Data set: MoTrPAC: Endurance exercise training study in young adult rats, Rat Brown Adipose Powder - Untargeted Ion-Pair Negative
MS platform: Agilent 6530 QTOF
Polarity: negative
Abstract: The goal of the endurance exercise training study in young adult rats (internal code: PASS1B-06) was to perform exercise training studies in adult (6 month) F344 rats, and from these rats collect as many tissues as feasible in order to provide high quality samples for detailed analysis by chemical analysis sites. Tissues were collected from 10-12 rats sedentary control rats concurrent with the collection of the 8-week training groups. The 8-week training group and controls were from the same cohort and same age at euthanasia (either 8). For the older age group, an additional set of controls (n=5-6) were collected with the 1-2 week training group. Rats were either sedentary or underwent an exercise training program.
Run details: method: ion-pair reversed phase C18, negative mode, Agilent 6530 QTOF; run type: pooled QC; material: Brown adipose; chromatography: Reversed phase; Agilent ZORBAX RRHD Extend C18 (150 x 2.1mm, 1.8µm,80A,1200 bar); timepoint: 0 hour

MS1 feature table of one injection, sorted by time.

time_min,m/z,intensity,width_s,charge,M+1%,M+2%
16.93,832.307,2.2e3,8,-,-,-
16.95,387.026,2.6e3,8,-,-,-
17.01,359.295,4.5e3,7,1,33,-
17.05,1029.873,4.6e3,8,1,76,39
17.05,895.773,4.0e3,6,1,74,-
17.05,463.289,2.7e3,8,-,-,-
17.05,535.223,2.5e3,8,-,-,-
17.05,532.247,2.4e3,9,1,37,-
17.05,1040.827,2.0e3,9,-,-,-
17.06,671.521,8.1e3,7,1,58,-
17.06,453.219,6.4e3,9,1,35,-
17.06,674.495,5.3e3,7,1,35,-
17.06,983.817,5.1e3,9,1,78,-
17.06,613.559,5.1e3,9,1,52,-
17.06,529.272,2.3e3,6,-,-,-
17.06,462.201,2.2e3,9,-,-,-
17.10,573.315,2.1e3,7,-,-,-
17.11,616.538,5.1e3,5,-,-,-
17.11,564.346,3.8e3,5,1,36,-
17.11,572.312,3.2e3,9,-,-,-
17.11,742.646,2.1e3,9,-,-,-
17.14,1011.855,5.5e3,13,1,67,-
17.14,605.407,2.1e3,7,-,-,-
17.14,299.155,1.9e3,28,-,-,-
17.16,491.192,3.6e3,6,-,-,-
17.16,473.286,3.1e3,8,-,-,-
17.16,668.404,3.0e3,8,1,42,-
17.16,479.235,2.5e3,7,-,-,-
17.16,1009.835,2.4e3,7,1,74,-
17.16,1037.882,2.3e3,6,1,83,49
17.16,862.570,1.9e3,19,-,-,-
17.18,476.261,5.5e3,8,1,23,-
17.18,1055.892,2.3e3,7,1,69,61
17.19,944.580,3.1e3,13,-,-,-
17.21,383.318,2.5e3,7,-,-,-
17.23,944.524,2.3e3,13,-,-,-
17.26,794.576,2.4e3,15,-,-,-
17.26,945.574,2.1e3,20,-,-,-
17.28,446.331,4.3e3,6,1,36,-
17.28,590.444,2.2e3,6,-,-,-
17.29,684.397,5.8e3,7,1,45,-
17.29,373.311,2.0e3,7,-,-,-
17.31,621.401,4.2e3,8,1,48,-
17.31,944.568,3.0e3,4,1,57,-
17.36,472.347,2.9e3,7,1,36,-
17.38,734.618,2.2e3,33,-,-,-
17.39,126.988,2.8e3,22,-,-,-
17.39,382.257,1.9e3,7,-,-,-
17.41,379.283,2.9e3,6,-,-,-
17.43,839.489,2.2e3,5,-,-,-
17.44,335.296,6.1e3,7,-,-,-
17.44,878.654,2.0e3,22,-,-,-
